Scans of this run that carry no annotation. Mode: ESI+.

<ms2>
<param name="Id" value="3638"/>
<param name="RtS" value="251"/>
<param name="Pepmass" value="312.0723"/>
<mzs>56.9673 72.9617 77.8710 79.0548 84.9643 89.9742 98.9777 101.0550 103.0668 108.0128 118.0739 122.0746 124.0499 140.0434 142.0613 144.0582 152.0380 153.0291 164.0841 170.0548 174.0420 176.1732 181.0395 182.9829 184.0357 188.0650 190.0709 198.0029 198.9770 200.9205 206.0667 211.0839 216.9826 219.0452 230.0841 312.0757</mzs>
<intensities>88 44 44 44 44 44 219 44 44 44 88 132 132 132 44 88 44 88 132 999 44 44 44 44 44 219 44 88 261 44 44 88 44 44 88 88</intensities>
</ms2>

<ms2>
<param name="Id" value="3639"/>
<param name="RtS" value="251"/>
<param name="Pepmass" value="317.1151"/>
<mzs>56.9663 59.0545 70.0714 72.9641 86.0937 97.9930 98.9763 105.9979 113.9927 115.9138 132.0885 142.0211 147.0883 158.0169 159.0822 160.0373 170.0585 176.0259 186.0123 188.0785 190.9069 196.9542 198.9671 204.0201 209.0653 211.0615 214.9586 220.0635 227.0670 229.0663 232.2572 234.8991 245.1031 247.2220 256.9705 283.1387</mzs>
<intensities>128 128 128 255 128 128 383 128 510 128 128 510 383 510 383 128 255 128 999 128 128 128 128 128 128 128 383 128 128 128 109 128 128 128 677 128</intensities>
</ms2>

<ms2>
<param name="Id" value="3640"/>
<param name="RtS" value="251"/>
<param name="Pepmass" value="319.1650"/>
<mzs>84.0200 86.1002 98.9805 109.0773 110.8635 120.0890 130.0741 135.1230 144.0346 146.0895 147.0184 154.0723 157.0591 159.1035 167.9337 179.2156 186.0143 188.0612 211.0860 212.0406 214.9689 221.0215 225.0343 228.1059 228.7622 229.0939 231.0402 232.0303 243.0831 256.9705 258.9727 260.0005 261.1325 273.1474 301.1475 303.0063</mzs>
<intensities>333 333 333 333 333 333 333 333 333 333 333 333 666 333 999 333 333 666 285 333 333 333 333 285 285 285 285 285 666 333 333 333 333 333 333 333</intensities>
</ms2>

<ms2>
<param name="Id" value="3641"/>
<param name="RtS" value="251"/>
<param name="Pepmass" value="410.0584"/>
<mzs>56.9663 79.9860 86.1015 96.0784 112.9343 120.0567 127.0766 132.1079 133.1210 147.0201 149.0292 153.0604 160.0462 174.0457 183.9881 186.0085 204.0382 214.9627 215.1234 230.0884 232.9710 238.0002 245.0327 250.0875 252.0538 256.9818 262.0690 266.2169 282.8716 286.0359 287.2922 328.0526 346.0682 350.0404 369.1279 410.0543</mzs>
<intensities>27 54 54 27 27 27 27 27 27 27 81 27 27 81 27 27 107 134 27 54 27 81 27 27 134 27 27 27 27 27 27 999 54 54 168 54</intensities>
</ms2>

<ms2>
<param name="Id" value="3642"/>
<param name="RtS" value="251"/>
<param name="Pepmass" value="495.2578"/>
<mzs>64.0043 116.0743 120.0813 132.1063 158.1017 174.0439 175.1320 178.9053 187.8281 190.1096 204.0422 214.9606 226.1172 227.0988 252.0448 262.1668 287.1636 304.1032 305.1727 318.3885 320.0181 322.1889 328.0526 341.1265 364.1684 391.0892 410.0685 413.0964 415.1441 417.1165 433.1137 435.1136 436.2166 454.0807 454.2124 460.2165</mzs>
<intensities>165 165 823 329 165 165 329 165 165 329 329 494 165 165 165 329 165 165 999 329 165 165 494 165 329 329 165 165 165 165 165 329 165 165 329 165</intensities>
</ms2>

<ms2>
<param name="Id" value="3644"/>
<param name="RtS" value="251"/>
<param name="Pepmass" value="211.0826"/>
<mzs>56.9652 66.8863 70.0609 81.0073 82.0007 83.9800 86.0976 96.9981 100.9914 105.9994 108.0187 122.0312 124.0546 128.9912 140.0500 145.9502 146.0640 151.8942 152.1022 152.8536 153.0170 154.0583 154.1770 155.1295 159.0167 160.8259 162.9591 164.9656 165.1155 166.9862 170.0530 172.8741 178.2067 184.0872 186.0143 186.9796</mzs>
<intensities>999 117 117 117 117 117 117 117 352 117 586 586 234 352 117 100 100 100 100 100 100 100 100 100 100 100 100 100 117 117 117 100 117 100 100 100</intensities>
</ms2>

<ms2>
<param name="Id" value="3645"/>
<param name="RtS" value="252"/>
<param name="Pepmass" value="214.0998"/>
<mzs>44.0496 56.9673 69.0715 82.9990 86.0963 94.9974 97.0701 98.9749 101.0098 108.0143 111.0056 112.9224 125.0474 126.0268 133.9916 135.0642 137.0509 140.9863 143.8812 147.0065 148.8285 149.1940 150.1671 150.8413 151.0536 152.0588 152.8553 154.0339 154.9352 162.9950 163.8214 165.8006 166.0070 168.0995 179.0613 186.1082</mzs>
<intensities>250 500 500 999 999 250 250 500 500 500 500 500 250 500 500 250 250 250 214 214 214 214 214 214 214 250 214 250 500 214 214 214 214 999 250 250</intensities>
</ms2>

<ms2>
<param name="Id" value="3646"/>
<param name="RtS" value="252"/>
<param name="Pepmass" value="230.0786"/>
<mzs>54.9854 56.9652 70.0679 71.9544 98.9763 108.0143 122.0312 124.0452 153.0274 170.0530</mzs>
<intensities>35 101 26 35 999 26 26 55 96 44</intensities>
</ms2>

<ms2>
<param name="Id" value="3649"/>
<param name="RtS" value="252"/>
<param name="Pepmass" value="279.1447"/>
<mzs>57.0703 70.0691 98.9777 110.9804 116.0728 119.0563 121.0334 136.0787 149.0275 158.9989 201.0540</mzs>
<intensities>119 22 220 37 59 22 30 58 999 30 101</intensities>
</ms2>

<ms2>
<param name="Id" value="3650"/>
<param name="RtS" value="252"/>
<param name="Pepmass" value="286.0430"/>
<mzs>56.9673 57.0692 65.0917 67.9826 72.9629 81.9995 98.9763 112.9254 116.9678 122.0638 126.9879 129.9843 140.9245 144.9706 147.0184 149.0275 152.0606 154.9352 156.9535 158.0275 159.0131 160.0480 161.0006 167.0098 170.0530 172.0141 172.9443 174.0290 176.0427 184.9443 186.0277 190.0263 198.2224 204.0402 240.0273 268.0314</mzs>
<intensities>144 72 72 216 144 72 216 144 72 72 72 72 144 144 288 461 216 360 72 144 72 288 72 144 216 144 144 144 452 144 360 144 144 999 144 216</intensities>
</ms2>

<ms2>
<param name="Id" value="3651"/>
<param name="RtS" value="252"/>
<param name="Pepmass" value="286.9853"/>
<mzs>40.0242 42.9172 56.9652 58.0191 67.9861 82.9977 85.9933 92.9755 97.0008 98.9777 104.1109 111.0056 112.0147 113.9882 117.0484 118.9674 123.9576 134.8633 136.0574 142.0178 147.0201 148.0204 148.9880 153.0622 154.0758 154.9387 156.9499 158.0134 176.0389 184.9462 186.0123 190.0224 198.9711 204.0422 205.0451 226.0749</mzs>
<intensities>250 250 749 250 250 250 500 250 250 749 999 250 250 749 250 250 250 250 250 250 250 250 250 250 250 999 250 999 500 500 999 500 500 749 500 500</intensities>
</ms2>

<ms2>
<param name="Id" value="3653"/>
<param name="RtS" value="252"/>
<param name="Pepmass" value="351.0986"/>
<mzs>67.9838 75.9704 98.9749 113.9912 142.0261 158.0152 171.0588 186.0104 190.0186 204.0361 210.9880 222.0506 227.9107 230.0607 230.8266 231.0850 231.2859 231.8847 233.0697 235.0909 235.9104 237.0558 237.9958 240.9492 245.0745 249.0684 255.9218 256.9728 259.0835 265.2318 279.0765 284.9174 286.8969 292.0377 307.1030 310.1744</mzs>
<intensities>105 105 421 526 210 999 210 651 105 421 105 105 90 90 90 210 90 90 105 90 90 105 90 90 105 105 90 776 105 105 210 105 105 105 105 105</intensities>
</ms2>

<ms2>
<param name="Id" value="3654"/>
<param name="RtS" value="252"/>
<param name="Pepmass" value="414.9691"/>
<mzs>43.0637 70.0644 141.0948 157.1014 158.0222 185.0954 186.0181 200.9922 204.0241 212.0692 212.9748 214.9565 231.1384 243.0546 244.0240 245.0195 249.1172 251.9511 255.9802 256.9796 270.0531 273.9679 274.9924 279.0695 283.0441 284.0167 289.0075 298.1843 301.9846 312.0732 313.0447 314.0650 327.0733 343.0630 355.0725 357.1252</mzs>
<intensities>96 192 96 192 192 192 96 96 96 96 96 96 96 289 96 96 96 96 96 999 96 96 96 192 192 96 96 96 96 192 96 289 192 192 192 192</intensities>
</ms2>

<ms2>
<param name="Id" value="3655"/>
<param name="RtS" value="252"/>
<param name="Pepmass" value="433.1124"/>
<mzs>71.0785 77.0867 98.9847 131.0665 154.9352 156.0235 214.9586 226.9463 228.0634 234.9034 244.0130 252.8085 256.9705 257.1463 258.1343 268.0130 270.0600 274.0121 280.2187 286.0406 287.0421 288.0407 300.9500 302.0237 309.2593 311.7754 313.0596 320.0181 330.0717 332.0432 337.1125 341.0408 342.0616 346.9969 374.0666 392.0458</mzs>
<intensities>333 333 333 333 666 333 333 333 333 333 666 333 333 333 333 333 666 333 333 666 666 666 333 666 333 333 333 999 333 333 333 333 666 333 666 666</intensities>
</ms2>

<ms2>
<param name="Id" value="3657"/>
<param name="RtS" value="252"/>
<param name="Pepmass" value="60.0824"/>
<mzs>40.0323 42.0352 43.0315 44.0506 44.4985 44.9252 45.0506 45.2602 45.5339 46.0550 46.4143 46.6003 46.9944 47.2240 48.6995 49.5485 50.3950 50.7107 50.9733 52.0454 52.9926 53.5177 53.7606 54.4252 55.8182 56.4204</mzs>
<intensities>94 330 439 999 94 94 110 94 94 94 94 94 94 94 94 94 94 110 94 94 94 94 94 94 94 94</intensities>
</ms2>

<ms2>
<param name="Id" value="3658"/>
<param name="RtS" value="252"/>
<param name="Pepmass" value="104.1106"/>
<mzs>44.0506 45.0355 58.0674 59.0741 60.0829 104.1097</mzs>
<intensities>310 291 694 59 999 78</intensities>
</ms2>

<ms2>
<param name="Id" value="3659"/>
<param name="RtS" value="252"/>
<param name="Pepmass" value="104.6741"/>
<mzs>44.0506 45.0345 46.0379 58.0663 59.0708 60.0829 61.0849</mzs>
<intensities>219 246 155 999 442 813 472</intensities>
</ms2>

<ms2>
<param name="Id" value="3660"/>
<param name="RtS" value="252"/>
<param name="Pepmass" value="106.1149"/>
<mzs>41.0389 42.0334 42.9900 44.0516 44.9252 45.0543 45.9292 46.0360 47.0417 47.9677 48.9853 51.0214 51.9927 54.9845 57.0704 58.0674 59.0687 59.9283 60.0818 61.0860 62.0896 63.0903 65.9004 78.0883 80.0565 81.0226 81.9653 86.0639 87.1035 89.9890 91.1070 101.8833 102.9614</mzs>
<intensities>48 48 48 225 112 169 48 225 225 48 48 48 48 48 112 281 281 56 999 225 169 56 48 48 48 48 48 48 48 48 48 48 48</intensities>
</ms2>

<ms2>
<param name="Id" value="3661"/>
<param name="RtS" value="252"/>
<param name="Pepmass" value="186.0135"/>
<mzs>40.9354 43.0195 50.9672 55.0178 55.9800 56.9674 58.0706 60.0829 67.0301 68.0523 70.0034 72.9618 73.0855 78.9301 84.0459 84.9968 96.0483 97.0010 103.0113 103.9750 113.0033 114.0590 115.8400 124.0126 126.8726 127.9656 132.9171 138.0517 139.0542 140.1152 142.0582 143.9253 144.0720 144.8744 148.0190 170.2165</mzs>
<intensities>171 200 171 171 171 200 200 171 400 599 171 200 171 171 400 999 400 200 400 200 799 599 200 200 171 171 171 200 171 171 200 171 171 171 171 200</intensities>
</ms2>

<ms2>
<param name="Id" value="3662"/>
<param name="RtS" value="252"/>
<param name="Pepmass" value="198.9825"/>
<mzs>54.9855 56.9664 57.9347 74.0970 77.0955 83.0004 85.9401 90.8898 96.9941 98.9793 99.9885 105.0525 111.0073 116.9498 126.9692 134.9583 135.1298 136.0593 137.1170 137.9840 138.1277 138.9597 140.0403 141.9845 142.9877 143.9472 144.0821 144.9573 147.9352 149.1239 152.0141 157.9731 158.1586 160.9813 172.9613 178.0720</mzs>
<intensities>179 179 269 90 90 179 90 90 90 999 90 90 179 179 540 90 77 77 77 77 77 90 77 77 77 77 77 179 77 77 77 90 90 90 90 90</intensities>
</ms2>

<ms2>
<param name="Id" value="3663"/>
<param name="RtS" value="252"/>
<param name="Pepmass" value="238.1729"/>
<mzs>59.0525 64.9592 66.0374 70.0680 74.9305 86.0978 88.0768 98.9709 104.1040 112.0834 121.1218 126.0366 132.1066 148.0463 152.9147 153.8302 156.0729 157.0929 160.8957 161.0776 162.0655 166.0526 167.9413 172.0974 174.1313 176.0952 177.0869 178.1170 179.1087 179.9768 181.9050 193.8213 195.9185 196.9210 198.9298 221.9359</mzs>
<intensities>333 333 333 999 333 666 333 333 333 666 333 333 666 333 333 285 333 285 285 285 285 285 285 285 333 285 285 285 285 285 285 333 333 333 333 333</intensities>
</ms2>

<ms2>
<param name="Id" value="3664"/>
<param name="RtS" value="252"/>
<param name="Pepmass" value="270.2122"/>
<mzs>60.0818 104.1097</mzs>
<intensities>24 999</intensities>
</ms2>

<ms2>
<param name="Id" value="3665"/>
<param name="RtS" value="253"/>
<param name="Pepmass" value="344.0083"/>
<mzs>45.0345 60.0840 69.9293 72.0822 84.0446 86.0965 88.0399 98.9863 104.1111 127.0135 153.0729 154.0342 154.9355 159.0117 168.0342 170.0570 171.0628 172.0586 174.0127 175.0041 182.9738 186.0165 190.9752 198.9833 200.9349 205.2368 213.0039 216.9002 218.0173 229.0476 238.8122 242.9915 254.9811 271.0499 285.1505 303.1732</mzs>
<intensities>23 23 23 23 23 23 23 94 999 23 23 23 23 23 23 47 47 47 23 23 23 23 23 94 23 23 23 23 23 23 23 70 23 23 47 70</intensities>
</ms2>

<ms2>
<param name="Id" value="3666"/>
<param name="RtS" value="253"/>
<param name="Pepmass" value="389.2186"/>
<mzs>72.0822 74.0075 85.0694 86.1017 101.0608 111.0398 129.0569 169.0614 176.0728 179.0485 182.2122 204.8785 210.0524 215.9306 230.1528 249.2619 252.0319 255.0013 255.1315 256.1359 256.9598 258.0761 277.0429 286.0316 290.0674 290.3499 291.1191 292.1703 303.1659 317.1115 320.1343 328.0456 329.0518 332.6511 363.9036 371.1294</mzs>
<intensities>666 333 333 999 333 333 666 999 333 666 333 333 333 333 333 285 285 285 285 285 333 333 333 666 285 285 333 333 333 333 333 666 333 333 333 333</intensities>
</ms2>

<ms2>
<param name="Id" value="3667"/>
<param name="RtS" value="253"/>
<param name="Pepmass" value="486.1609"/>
<mzs>61.0212 86.0078 132.1147 154.9443 166.0942 183.1772 199.9659 201.9262 248.1028 256.9688 258.0897 264.2810 283.0329 309.8137 311.0791 324.1601 327.0638 328.0507 328.7944 329.0824 337.0512 354.1549 355.0653 373.0732 383.0963 384.9471 385.1484 408.1818 414.1462 418.1800 432.6613 435.7303 445.0439 449.9701 470.9368 486.1637</mzs>
<intensities>146 146 146 146 146 146 146 146 146 146 146 146 146 146 146 146 146 583 146 146 146 146 583 146 146 146 146 146 728 146 146 146 146 146 146 999</intensities>
</ms2>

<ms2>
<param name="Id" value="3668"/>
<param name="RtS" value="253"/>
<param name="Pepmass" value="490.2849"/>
<mzs>80.0402 101.8805 145.9437 155.0843 176.0710 181.8520 223.8746 254.1559 271.7538 283.0376 299.2998 323.2776 324.1070 324.2512 324.9931 325.1933 342.1350 342.4236 343.1990 356.2023 359.1046 370.8398 371.6711 371.9502 372.8126 373.1410 373.8282 386.9570 395.8765 414.1462 433.2111 434.8361 449.0494 454.2073 472.1392 486.1606</mzs>
<intensities>999 500 500 500 999 500 500 999 500 500 500 428 428 428 428 500 500 428 500 500 500 428 428 428 428 428 428 500 500 999 500 500 500 500 500 999</intensities>
</ms2>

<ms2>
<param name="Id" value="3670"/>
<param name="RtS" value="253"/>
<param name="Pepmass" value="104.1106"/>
<mzs>44.0525 45.0373 58.0684 59.0752 60.0840 104.1111</mzs>
<intensities>271 329 659 59 999 87</intensities>
</ms2>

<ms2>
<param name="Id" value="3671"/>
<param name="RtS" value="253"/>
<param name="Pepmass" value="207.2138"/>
<mzs>58.0663 60.0829 104.1097</mzs>
<intensities>186 184 999</intensities>
</ms2>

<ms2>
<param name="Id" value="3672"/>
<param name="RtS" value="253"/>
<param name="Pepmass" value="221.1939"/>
<mzs>60.0818 104.1097</mzs>
<intensities>40 999</intensities>
</ms2>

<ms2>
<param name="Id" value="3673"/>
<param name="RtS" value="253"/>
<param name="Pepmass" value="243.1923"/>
<mzs>60.0818 104.1097</mzs>
<intensities>34 999</intensities>
</ms2>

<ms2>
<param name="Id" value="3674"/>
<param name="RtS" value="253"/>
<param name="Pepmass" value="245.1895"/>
<mzs>60.0818 104.1097</mzs>
<intensities>46 999</intensities>
</ms2>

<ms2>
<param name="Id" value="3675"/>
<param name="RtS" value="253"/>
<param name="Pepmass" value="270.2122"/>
<mzs>104.1097</mzs>
<intensities>999</intensities>
</ms2>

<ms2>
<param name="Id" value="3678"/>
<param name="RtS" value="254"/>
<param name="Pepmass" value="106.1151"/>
<mzs>41.0397 41.9059 42.0370 43.0139 43.9219 44.0515 45.0599 46.0397 47.0416 49.0275 55.0417 56.9663 58.0652 58.9650 59.0708 59.9043 60.0828 60.9015 61.0848 62.0907 63.0891 73.0302 74.9340 76.8845 78.9912 79.9044 80.0501 80.9150 81.9982 84.9371 86.9985 87.1191 87.9409 90.0062 91.0559 106.1152</mzs>
<intensities>95 82 191 95 82 949 381 191 538 82 82 95 683 95 615 82 999 82 286 381 82 82 82 82 82 82 82 82 82 82 82 82 82 82 95 381</intensities>
</ms2>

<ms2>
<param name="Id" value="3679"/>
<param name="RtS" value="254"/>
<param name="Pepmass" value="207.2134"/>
<mzs>60.0817 104.1110</mzs>
<intensities>43 999</intensities>
</ms2>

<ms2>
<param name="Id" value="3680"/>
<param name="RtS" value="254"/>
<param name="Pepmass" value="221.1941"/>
<mzs>60.0828 104.1110</mzs>
<intensities>43 999</intensities>
</ms2>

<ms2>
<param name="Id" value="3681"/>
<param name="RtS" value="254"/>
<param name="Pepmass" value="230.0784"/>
<mzs>56.9642 60.0828 98.9777 104.1096 153.0257</mzs>
<intensities>63 25 538 999 24</intensities>
</ms2>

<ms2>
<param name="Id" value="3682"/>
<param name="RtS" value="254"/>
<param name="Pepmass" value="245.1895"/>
<mzs>60.0817 98.9777 104.1096</mzs>
<intensities>59 37 999</intensities>
</ms2>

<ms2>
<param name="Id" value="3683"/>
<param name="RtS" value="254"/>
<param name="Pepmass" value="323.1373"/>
<mzs>49.9827 60.0839 67.9746 70.0044 86.0977 98.9763 104.1110 118.0724 132.1080 141.0314 150.9536 160.1245 162.0688 170.0604 171.0754 187.0489 187.2027 190.0032 204.0122 205.0473 221.0195 224.2467 225.0218 238.0068 238.2041 240.0427 240.9951 242.0894 242.7502 243.8002 244.9338 267.1741 277.1127 283.1436 287.1352 300.9867</mzs>
<intensities>37 112 37 75 112 112 999 37 75 37 37 75 75 37 37 37 37 37 75 37 37 37 75 37 32 32 264 32 32 32 32 37 37 37 37 37</intensities>
</ms2>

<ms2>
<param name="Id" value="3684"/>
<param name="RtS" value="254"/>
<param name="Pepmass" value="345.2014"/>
<mzs>83.0003 86.0977 100.0277 101.0126 111.0071 130.1495 132.0999 140.0800 143.1237 153.0762 154.0724 156.0288 165.0560 168.0923 169.0795 170.0567 171.1085 173.0793 179.0596 181.2155 189.1131 196.0835 197.0766 214.0983 215.0968 221.1491 222.1492 232.1096 239.1703 257.1802 267.1626 268.1559 285.1762 287.1876 303.1924 304.1818</mzs>
<intensities>98 493 49 49 74 25 25 25 25 223 74 25 25 123 25 74 98 74 49 25 49 49 98 999 25 25 74 98 123 49 210 74 737 49 49 123</intensities>
</ms2>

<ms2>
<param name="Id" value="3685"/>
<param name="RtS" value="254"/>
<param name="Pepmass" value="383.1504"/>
<mzs>69.0739 86.0977 93.9538 104.1110 111.0160 120.0876 132.1048 155.1733 156.0534 166.0849 168.0923 170.0586 176.0689 176.8474 179.0558 187.0489 188.0594 190.0671 196.0599 197.0667 210.0542 214.1003 215.2493 216.9868 234.0277 238.0068 239.1573 246.9107 248.8911 252.0561 270.0602 285.1739 301.1574 319.1590 323.1382 341.1500</mzs>
<intensities>81 325 81 81 81 81 325 81 81 81 162 162 81 81 81 162 81 81 81 81 81 470 81 81 81 81 81 81 81 325 583 162 597 162 999 162</intensities>
</ms2>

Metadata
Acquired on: ABI Sciex 6600 TripleTOF
This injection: run type: pooled QC; material: Breast cancer cells; sample source: MCF-7 cell; treatment: quality control; chromatography: Reversed phase; ACQUITY UPLC BEH Amide (100 x 2.1mm,1.7um)
Data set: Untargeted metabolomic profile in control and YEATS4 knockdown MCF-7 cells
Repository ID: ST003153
